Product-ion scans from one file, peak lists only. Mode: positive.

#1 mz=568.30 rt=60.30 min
            Ion m/z  Relative intensity
            568.300                 100
